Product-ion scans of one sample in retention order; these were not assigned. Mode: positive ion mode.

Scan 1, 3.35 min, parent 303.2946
272.0503 <100.0%>
285.0817 <52.3%>
283.0753 <34.7%>
284.0175 <20.2%>
273.9552 <15.5%>
256.9995 <15.4%>
273.0405 <15.1%>
173.0262 <13.9%>
280.7166 <13.5%>
227.8651 <11.0%>
214.9905 <10.8%>
282.2123 <9.9%>
259.2004 <8.2%>
267.1133 <6.7%>

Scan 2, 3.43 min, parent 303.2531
272.0390 <100.0%>
285.1178 <30.6%>
257.1140 <23.5%>
284.0547 <20.6%>
244.1898 <20.2%>
283.0808 <20.0%>
273.0498 <17.9%>
280.8262 <9.3%>
248.0842 <9.2%>
186.9919 <8.4%>
229.0774 <7.5%>
216.0375 <6.9%>
258.2402 <6.7%>
259.1309 <6.1%>

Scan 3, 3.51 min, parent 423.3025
379.1186 <100.0%>
404.1398 <79.9%>
406.1037 <73.4%>
405.2226 <67.2%>
403.8621 <66.2%>
408.7411 <62.4%>
362.0439 <46.0%>
294.1329 <45.5%>
386.0846 <43.8%>
395.4294 <41.8%>
361.1472 <41.3%>
381.9112 <38.1%>
404.7506 <34.8%>
147.9593 <34.6%>

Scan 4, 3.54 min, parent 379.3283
334.1002 <100.0%>
350.0782 <70.4%>
303.0406 <69.3%>
360.0197 <68.6%>
258.0001 <64.0%>
332.0746 <62.2%>
276.9286 <62.1%>
338.3670 <60.6%>
330.0468 <51.0%>
342.0015 <45.1%>
357.6705 <44.6%>
347.1139 <39.5%>
215.9729 <39.2%>
171.1618 <38.1%>

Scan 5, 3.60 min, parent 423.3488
380.1244 <100.0%>
362.2576 <97.7%>
239.0794 <95.2%>
213.1782 <80.6%>
378.0479 <80.2%>
407.7031 <76.2%>
214.9594 <73.7%>
379.2487 <72.5%>
379.0615 <71.6%>
274.3347 <64.3%>
261.0845 <57.0%>
403.9296 <54.0%>
401.8972 <51.1%>
406.3562 <50.4%>

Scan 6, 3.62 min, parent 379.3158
361.0946 <100.0%>
332.0521 <91.5%>
362.1257 <67.4%>
326.9840 <58.4%>
335.0780 <50.0%>
293.0606 <46.7%>
315.0303 <42.7%>
252.1237 <42.3%>
315.9979 <40.8%>
359.9839 <34.5%>
305.8827 <33.9%>
253.0944 <32.9%>
186.1469 <31.5%>
235.1783 <30.0%>

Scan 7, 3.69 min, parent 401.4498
133.0754 <100.0%>
313.1281 <49.7%>
145.0888 <48.5%>
295.1476 <45.3%>
251.1139 <38.5%>
357.1863 <38.2%>
189.0490 <33.0%>
177.0367 <30.0%>
207.0652 <26.5%>
195.0896 <26.3%>
215.1251 <21.1%>
239.0951 <14.3%>
171.0952 <13.3%>
163.0969 <11.8%>

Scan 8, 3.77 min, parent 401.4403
133.0669 <100.0%>
313.1291 <52.4%>
251.1022 <42.4%>
145.0452 <41.8%>
189.0137 <39.0%>
357.1348 <38.4%>
177.0613 <33.6%>
195.0417 <32.4%>
215.0271 <28.4%>
295.1266 <22.8%>
239.1145 <15.9%>
207.0866 <14.8%>
162.9977 <12.9%>
383.1549 <10.7%>

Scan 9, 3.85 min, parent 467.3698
423.1789 <100.0%>
449.2580 <30.1%>
448.2865 <20.4%>
214.8969 <20.0%>
448.1234 <19.6%>
199.2431 <16.4%>
450.2882 <16.2%>
406.0523 <14.9%>
379.2176 <13.0%>
447.1569 <12.8%>
405.0828 <11.9%>
452.8819 <9.1%>
336.0529 <8.5%>
402.8093 <8.4%>

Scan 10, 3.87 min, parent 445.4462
133.0827 <100.0%>
357.1628 <93.1%>
177.0786 <54.8%>
401.1925 <51.5%>
251.0813 <49.9%>
189.0449 <47.5%>
295.1335 <41.7%>
207.0719 <41.0%>
145.0878 <40.7%>
239.1127 <32.5%>
339.1046 <29.3%>
215.1006 <26.8%>
195.1232 <25.9%>
427.1992 <21.8%>

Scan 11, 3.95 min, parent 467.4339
423.1418 <100.0%>
448.2133 <54.7%>
424.2399 <33.5%>
449.1527 <28.8%>
303.2424 <28.2%>
335.1320 <23.7%>
450.2261 <22.9%>
425.1156 <18.0%>
224.8030 <15.9%>
447.8657 <14.2%>
438.9592 <11.3%>
331.1161 <8.4%>
465.1472 <7.9%>
406.1471 <7.6%>

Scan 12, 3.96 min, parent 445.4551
133.0686 <100.0%>
357.1671 <68.6%>
177.0846 <59.6%>
145.0857 <56.1%>
401.1650 <50.8%>
251.0415 <43.0%>
295.1137 <42.6%>
189.0694 <41.7%>
339.1193 <32.9%>
239.1077 <29.6%>
195.0717 <23.7%>
215.1297 <23.5%>
427.1728 <20.8%>
207.0165 <16.8%>

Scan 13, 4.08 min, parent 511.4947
467.2178 <100.0%>
492.2559 <64.3%>
449.1256 <35.4%>
423.1743 <27.7%>
491.2724 <23.6%>
493.2636 <19.7%>
317.1121 <9.0%>
405.2370 <9.0%>
242.9784 <8.2%>
335.0422 <7.5%>
327.0528 <7.2%>
494.2436 <7.1%>
406.1177 <7.1%>
468.1844 <7.0%>

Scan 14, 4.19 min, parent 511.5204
467.1540 <100.0%>
493.1847 <23.4%>
468.1909 <18.8%>
281.2717 <15.7%>
375.1475 <11.7%>
502.9283 <10.3%>
469.2408 <9.8%>
317.1469 <9.2%>
449.0623 <8.1%>
493.3523 <7.3%>
251.0530 <6.9%>
478.3420 <6.4%>
216.9283 <6.3%>
405.3395 <6.2%>

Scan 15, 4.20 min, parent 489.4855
239.1371 <100.0%>
401.1621 <85.4%>
177.1068 <74.6%>
445.1875 <73.2%>
339.1161 <67.7%>
189.0455 <60.4%>
295.1118 <58.4%>
221.1285 <53.0%>
283.0922 <49.5%>
215.0681 <45.0%>
446.2310 <33.0%>
171.0468 <25.4%>
145.0909 <24.0%>
251.0757 <22.2%>

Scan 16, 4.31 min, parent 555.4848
511.1390 <100.0%>
467.2294 <53.2%>
512.2719 <42.1%>
493.2357 <36.2%>
449.0530 <29.7%>
423.2506 <27.0%>
423.0836 <26.2%>
274.0537 <20.7%>
449.2741 <16.6%>
537.0842 <16.4%>
538.0217 <13.4%>
379.1659 <13.1%>
216.8967 <12.8%>
511.4304 <12.5%>

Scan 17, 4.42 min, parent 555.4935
511.2310 <100.0%>
512.2808 <54.6%>
493.1352 <53.4%>
305.0879 <47.0%>
524.3677 <32.5%>
539.1198 <29.9%>
381.0843 <29.0%>
361.1193 <25.5%>
519.0386 <25.2%>
449.2553 <23.8%>
389.2717 <22.3%>
336.9908 <22.0%>
446.0843 <21.1%>
423.1480 <20.1%>

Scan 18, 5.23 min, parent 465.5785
455.1204 <100.0%>
236.1092 <97.4%>
443.2190 <95.7%>
447.1964 <84.2%>
421.1478 <76.4%>
177.0441 <68.4%>
327.2886 <64.8%>
192.0622 <59.6%>
133.1348 <57.2%>
258.1338 <52.5%>
214.0445 <48.8%>
427.1278 <45.5%>
257.7350 <44.1%>
283.1417 <43.9%>

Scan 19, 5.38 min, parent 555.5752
511.2406 <100.0%>
536.1909 <79.7%>
537.1856 <63.6%>
493.2192 <26.3%>
423.2250 <20.3%>
381.0894 <19.4%>
365.0709 <19.0%>
535.2141 <18.7%>
318.2093 <18.0%>
512.3248 <17.7%>
538.8347 <17.6%>
449.2294 <16.6%>
541.8246 <16.4%>
480.9779 <15.9%>

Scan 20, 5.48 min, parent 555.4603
536.1620 <100.0%>
537.1333 <86.2%>
538.1641 <78.7%>
405.1066 <64.3%>
539.2735 <58.5%>
494.2263 <58.4%>
447.1157 <51.8%>
535.8512 <51.8%>
539.0588 <50.5%>
332.1781 <49.0%>
501.2145 <45.9%>
503.2095 <45.8%>
410.1930 <42.6%>
523.9517 <42.4%>

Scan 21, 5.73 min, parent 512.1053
494.1873 <100.0%>
476.2191 <49.0%>
492.1732 <33.4%>
495.1802 <33.0%>
458.1664 <20.4%>
474.1199 <20.3%>
477.2068 <16.3%>
456.1812 <12.8%>
482.2079 <12.1%>
459.2133 <11.8%>
493.1909 <10.0%>
452.2076 <9.4%>
440.1805 <8.3%>
412.2759 <7.2%>

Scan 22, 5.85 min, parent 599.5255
424.1567 <100.0%>
583.1410 <79.1%>
582.1185 <73.6%>
564.1228 <59.9%>
406.1670 <59.8%>
442.2278 <57.7%>
443.2080 <48.5%>
555.3079 <46.2%>
536.1594 <37.9%>
552.1699 <35.6%>
307.1479 <33.0%>
425.1851 <31.5%>
546.1370 <29.9%>
539.1575 <28.3%>

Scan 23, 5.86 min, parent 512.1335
494.1935 <100.0%>
476.2260 <41.6%>
392.2179 <26.1%>
495.1779 <25.2%>
458.2246 <24.2%>
492.1936 <19.5%>
477.1832 <15.1%>
440.1706 <13.2%>
374.1888 <13.0%>
266.1121 <10.2%>
493.2050 <8.7%>
464.2433 <7.2%>
459.1985 <6.8%>
393.2021 <6.8%>

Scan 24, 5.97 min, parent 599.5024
581.0758 <100.0%>
555.1390 <84.9%>
537.1029 <63.8%>
556.2825 <40.0%>
486.2650 <37.3%>
538.0232 <36.1%>
487.2425 <34.2%>
583.0298 <34.1%>
582.2304 <33.6%>
551.9926 <32.7%>
571.7388 <30.7%>
588.8667 <30.5%>
552.1768 <30.3%>
286.0082 <27.6%>

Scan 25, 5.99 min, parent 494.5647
478.2111 <100.0%>
460.2275 <34.1%>
476.1989 <30.7%>
310.1609 <12.2%>
458.2232 <11.6%>
442.2807 <11.2%>
477.2538 <9.6%>
440.2419 <8.3%>
479.1980 <6.4%>
459.2641 <5.3%>
376.2057 <4.1%>

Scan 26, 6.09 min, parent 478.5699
460.2028 <100.0%>
442.2277 <46.0%>
461.2191 <26.9%>
292.1331 <15.6%>
424.1810 <14.7%>
444.2565 <11.7%>
462.2167 <10.3%>
443.1693 <10.3%>
396.2138 <9.3%>
414.1919 <8.7%>
425.1458 <5.9%>
397.2040 <5.7%>
293.1316 <5.6%>
310.1706 <5.1%>

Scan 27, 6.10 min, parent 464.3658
446.2494 <100.0%>
428.2466 <54.2%>
447.2433 <20.6%>
429.2441 <14.2%>
410.2435 <13.5%>
400.2687 <11.6%>
282.1529 <6.2%>
445.3032 <5.7%>
263.1626 <5.2%>
281.1221 <4.9%>
411.2108 <4.0%>

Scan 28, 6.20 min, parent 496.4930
478.2218 <100.0%>
460.2083 <52.5%>
479.2216 <27.5%>
442.2489 <21.0%>
461.2041 <15.3%>
266.1049 <15.1%>
432.2734 <8.4%>
424.2128 <8.0%>
252.1091 <6.4%>
443.2808 <5.8%>
417.2808 <5.8%>
414.2651 <5.7%>
396.1887 <4.2%>
435.2507 <4.2%>

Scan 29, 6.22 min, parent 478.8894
360.2445 <100.0%>
444.2269 <61.3%>
378.2279 <47.3%>
460.2153 <44.4%>
462.2212 <43.4%>
426.2493 <34.9%>
442.2100 <14.7%>
358.2007 <14.0%>
461.2279 <12.0%>
398.1995 <5.6%>
414.2351 <4.4%>

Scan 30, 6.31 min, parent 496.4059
478.2331 <100.0%>
460.2025 <38.1%>
479.2067 <33.2%>
461.2325 <16.0%>
442.1870 <12.0%>
477.2268 <6.0%>
266.1281 <5.7%>
424.1810 <5.6%>
459.2017 <5.0%>
443.1921 <4.8%>

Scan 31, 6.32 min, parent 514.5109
478.2182 <100.0%>
496.2335 <96.7%>
479.2249 <41.3%>
497.2104 <25.9%>
460.2377 <21.2%>
442.2508 <10.6%>
450.2318 <8.9%>
495.2476 <6.5%>
461.2255 <6.1%>
498.2047 <5.8%>
480.2193 <5.5%>
430.1779 <5.4%>
424.1938 <4.9%>
443.1820 <4.4%>

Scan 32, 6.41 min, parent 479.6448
460.1912 <100.0%>
444.2325 <93.4%>
360.2060 <81.7%>
462.2029 <51.2%>
442.2112 <51.1%>
426.2525 <46.8%>
378.2065 <38.7%>
461.2369 <33.7%>
443.1918 <19.6%>
445.2139 <18.7%>
424.2356 <18.6%>
361.2285 <18.1%>
414.2122 <14.8%>
398.2190 <10.4%>

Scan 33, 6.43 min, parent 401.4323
383.1837 <100.0%>
365.1956 <51.3%>
384.2311 <25.1%>
337.2085 <16.9%>
382.1778 <14.5%>
213.0375 <13.5%>
347.1596 <10.4%>
353.3051 <9.4%>
366.2039 <9.2%>
283.1008 <8.8%>
355.2915 <8.6%>
354.2201 <7.4%>
235.1252 <6.9%>
215.1087 <6.6%>

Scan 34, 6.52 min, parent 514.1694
496.2077 <100.0%>
497.2015 <27.9%>
478.2389 <27.7%>
460.2269 <17.7%>
494.2213 <17.6%>
476.1927 <10.8%>
479.3036 <9.9%>
461.2298 <9.3%>
416.2342 <7.5%>
442.1964 <5.9%>
495.2183 <4.2%>

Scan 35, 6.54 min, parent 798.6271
618.2607 <100.0%>
600.1709 <63.7%>
582.1543 <62.5%>
586.1671 <59.1%>
378.2454 <57.3%>
518.2993 <52.1%>
614.1380 <48.1%>
556.2615 <47.4%>
781.3016 <47.3%>
780.3381 <44.7%>
515.1254 <39.3%>
778.1940 <38.9%>
762.3347 <37.2%>
654.2012 <36.0%>

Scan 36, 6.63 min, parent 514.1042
496.2021 <100.0%>
478.1979 <42.8%>
460.2373 <28.7%>
494.1842 <22.3%>
497.2211 <21.8%>
479.2337 <18.6%>
476.1996 <13.5%>
495.2207 <13.3%>
416.2131 <12.3%>
442.2824 <8.3%>
424.1746 <8.2%>
425.1839 <7.4%>
440.2542 <7.0%>
458.2437 <6.5%>

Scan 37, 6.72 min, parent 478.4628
460.2197 <100.0%>
442.2119 <84.7%>
443.2001 <31.6%>
424.2262 <31.4%>
461.2265 <23.5%>
414.2094 <20.3%>
444.2295 <17.1%>
462.2383 <15.8%>
268.1893 <13.2%>
396.2147 <12.4%>
278.1218 <10.1%>
406.2118 <8.3%>
264.1196 <7.5%>
415.2278 <7.2%>

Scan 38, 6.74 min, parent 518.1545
500.2044 <100.0%>
501.2237 <36.0%>
482.1821 <24.8%>
409.1817 <20.7%>
391.1578 <15.9%>
490.2100 <12.5%>
483.1895 <11.9%>
498.2551 <11.3%>
502.1687 <10.1%>
488.2115 <9.9%>
427.1115 <8.6%>
416.1735 <8.1%>
499.1534 <6.7%>
410.1259 <5.8%>

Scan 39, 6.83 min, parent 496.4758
478.2274 <100.0%>
460.2141 <48.3%>
479.2093 <31.6%>
442.1894 <26.9%>
461.2325 <17.8%>
256.1287 <16.7%>
480.2075 <14.0%>
443.1859 <10.8%>
477.1990 <8.7%>
432.2954 <7.4%>
462.1942 <7.3%>
424.2241 <7.0%>
450.2104 <6.0%>
394.2293 <5.9%>

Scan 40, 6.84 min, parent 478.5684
442.2085 <100.0%>
460.2085 <76.5%>
414.2472 <43.9%>
444.2205 <28.7%>
443.2060 <28.2%>
462.1839 <27.7%>
461.1763 <21.0%>
424.1830 <14.4%>
426.2454 <14.0%>
459.1666 <10.1%>
415.2017 <7.9%>
340.1434 <7.0%>
425.2257 <6.8%>
396.1830 <6.8%>

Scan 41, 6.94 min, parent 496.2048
478.2200 <100.0%>
460.2504 <84.5%>
442.1696 <40.5%>
476.2652 <38.9%>
477.1973 <29.5%>
461.2317 <24.6%>
458.1764 <24.1%>
479.2406 <21.7%>
440.2212 <18.1%>
424.1549 <16.5%>
443.1973 <13.8%>
396.2079 <13.2%>
480.2233 <12.0%>
414.2204 <11.3%>

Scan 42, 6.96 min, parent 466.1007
446.2392 <100.0%>
447.2292 <35.2%>
360.2418 <33.9%>
428.2532 <33.4%>
378.2389 <18.6%>
448.2312 <15.8%>
429.2530 <11.4%>
410.2553 <9.1%>
361.2340 <7.9%>
430.2414 <7.1%>
379.2883 <6.1%>

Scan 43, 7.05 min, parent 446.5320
428.2258 <100.0%>
429.2768 <20.8%>
410.2076 <18.4%>
281.1754 <10.3%>
411.1840 <7.7%>
263.1713 <6.1%>
400.1643 <5.9%>
345.1950 <5.6%>

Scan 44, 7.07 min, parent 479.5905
462.1994 <100.0%>
460.2176 <66.9%>
444.2436 <58.0%>
442.2246 <34.7%>
426.2265 <22.9%>
461.2271 <20.9%>
463.2471 <18.8%>
445.2328 <13.3%>
424.2103 <10.1%>
414.2033 <8.5%>
443.2327 <8.0%>
427.2378 <6.5%>
425.2541 <5.3%>
396.2200 <5.2%>

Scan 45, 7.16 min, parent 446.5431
428.2359 <100.0%>
429.2328 <31.5%>
410.2303 <28.6%>
427.2798 <15.7%>
411.2355 <10.3%>
281.1761 <8.7%>
263.1688 <8.7%>
268.1366 <7.1%>
400.2622 <6.8%>
280.1327 <6.2%>
254.0891 <6.0%>
430.1880 <5.1%>
401.2379 <5.0%>
345.1940 <5.0%>

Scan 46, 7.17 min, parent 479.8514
460.2245 <100.0%>
442.2353 <68.0%>
462.2055 <45.6%>
444.2482 <24.6%>
461.2071 <24.2%>
443.2059 <17.8%>
463.1868 <16.0%>
424.2678 <15.6%>
414.2464 <12.6%>
445.2106 <8.4%>
426.2882 <8.3%>
425.2358 <5.8%>
398.2107 <5.4%>
400.2679 <5.3%>

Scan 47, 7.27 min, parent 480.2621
462.2371 <100.0%>
444.2318 <43.8%>
463.2256 <29.8%>
445.2369 <16.7%>
426.2562 <11.5%>
416.2702 <6.2%>
398.2606 <6.0%>
378.1890 <5.6%>
401.2405 <4.7%>

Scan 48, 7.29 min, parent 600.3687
582.1589 <100.0%>
583.1415 <29.6%>
564.1819 <23.7%>
460.2269 <13.2%>
442.2033 <10.0%>
565.2073 <8.2%>
584.2057 <8.0%>
478.2160 <6.7%>
424.2047 <6.4%>
443.1987 <5.6%>
461.2759 <5.6%>

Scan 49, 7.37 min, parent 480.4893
462.2325 <100.0%>
444.2206 <48.1%>
463.2273 <27.4%>
445.2159 <14.1%>
426.2476 <13.3%>
398.2299 <6.9%>
416.2421 <6.0%>
427.2394 <5.5%>
240.0726 <4.6%>
464.1848 <4.3%>
461.2080 <4.1%>

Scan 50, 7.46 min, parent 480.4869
462.2128 <100.0%>
444.2079 <50.0%>
463.2498 <26.7%>
445.2316 <14.6%>
426.2637 <11.6%>
427.2273 <6.3%>
398.2199 <5.9%>
464.2612 <4.9%>
416.2085 <4.4%>

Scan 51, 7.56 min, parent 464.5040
446.2284 <100.0%>
428.2332 <62.3%>
447.2293 <31.0%>
410.2275 <20.8%>
429.2194 <16.4%>
411.2200 <6.1%>
400.2561 <5.5%>
268.1652 <5.4%>
263.1754 <4.1%>

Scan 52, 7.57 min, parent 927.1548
464.2242 <100.0%>
446.2626 <23.2%>
428.2444 <13.4%>
410.1958 <5.8%>

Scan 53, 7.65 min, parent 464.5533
446.2285 <100.0%>
428.2585 <54.1%>
448.1863 <35.1%>
447.2411 <26.8%>
430.2195 <19.3%>
410.2138 <14.9%>
429.2453 <12.6%>
445.2271 <10.1%>
411.2533 <7.3%>
400.2304 <5.7%>
412.1852 <5.2%>
263.1644 <4.7%>
402.2096 <4.1%>

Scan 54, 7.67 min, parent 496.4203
478.2202 <100.0%>
450.2412 <49.2%>
460.1934 <45.9%>
442.2080 <34.8%>
479.2071 <24.1%>
432.2396 <21.4%>
477.1605 <17.6%>
408.2498 <15.3%>
461.2268 <13.8%>
451.2639 <12.7%>
414.2420 <11.1%>
424.1964 <10.2%>
398.2565 <9.9%>
396.1460 <9.8%>

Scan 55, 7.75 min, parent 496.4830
462.2140 <100.0%>
444.2307 <75.2%>
480.2112 <27.6%>
426.2131 <17.7%>
460.2074 <14.0%>
478.2766 <13.2%>
479.1691 <8.4%>
442.2091 <6.9%>
477.1878 <6.6%>
398.2197 <5.0%>
408.2634 <4.7%>
459.1906 <4.3%>
450.2910 <4.0%>
461.2107 <4.0%>

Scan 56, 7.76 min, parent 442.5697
424.2154 <100.0%>
406.2052 <93.1%>
425.2238 <24.0%>
407.2080 <23.9%>
388.2074 <23.2%>
423.2943 <13.0%>
389.1484 <6.9%>
405.2145 <6.1%>
426.1650 <4.2%>

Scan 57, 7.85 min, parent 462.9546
444.2599 <100.0%>
446.2324 <82.0%>
428.2579 <34.3%>
426.2251 <30.4%>
445.2234 <29.4%>
400.2607 <18.2%>
410.2491 <10.1%>
398.2460 <9.5%>
427.2323 <8.5%>
266.1317 <4.6%>

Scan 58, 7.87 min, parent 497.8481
478.2253 <100.0%>
460.2294 <42.3%>
479.1855 <34.7%>
480.2006 <26.5%>
462.2495 <24.6%>
442.2094 <18.9%>
461.2189 <12.4%>
444.2758 <9.3%>
450.2480 <8.4%>
481.2067 <6.7%>
443.2337 <6.1%>
463.2277 <5.8%>
414.2285 <5.8%>
424.2551 <5.4%>

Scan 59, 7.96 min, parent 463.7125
446.2434 <100.0%>
428.2682 <26.7%>
447.2427 <26.5%>
350.1702 <15.2%>
444.2653 <12.3%>
410.2837 <10.0%>
429.2534 <7.0%>
445.2950 <6.6%>
376.1803 <4.8%>
200.0496 <4.4%>

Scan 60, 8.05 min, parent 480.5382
462.2498 <100.0%>
444.2252 <63.6%>
463.2248 <28.7%>
464.2151 <24.4%>
445.2365 <16.8%>
426.2634 <13.8%>
416.2319 <7.9%>
427.2601 <5.7%>
266.1837 <5.6%>
398.2411 <5.4%>

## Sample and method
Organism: Fungi
MS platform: amaZon X
Preparation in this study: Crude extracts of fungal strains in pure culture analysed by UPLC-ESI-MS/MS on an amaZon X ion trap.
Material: crude extract of pure fungal culture
Setting: root endosphere isolate
Method: UPLC-ESI-MS/MS, amaZon X
Study: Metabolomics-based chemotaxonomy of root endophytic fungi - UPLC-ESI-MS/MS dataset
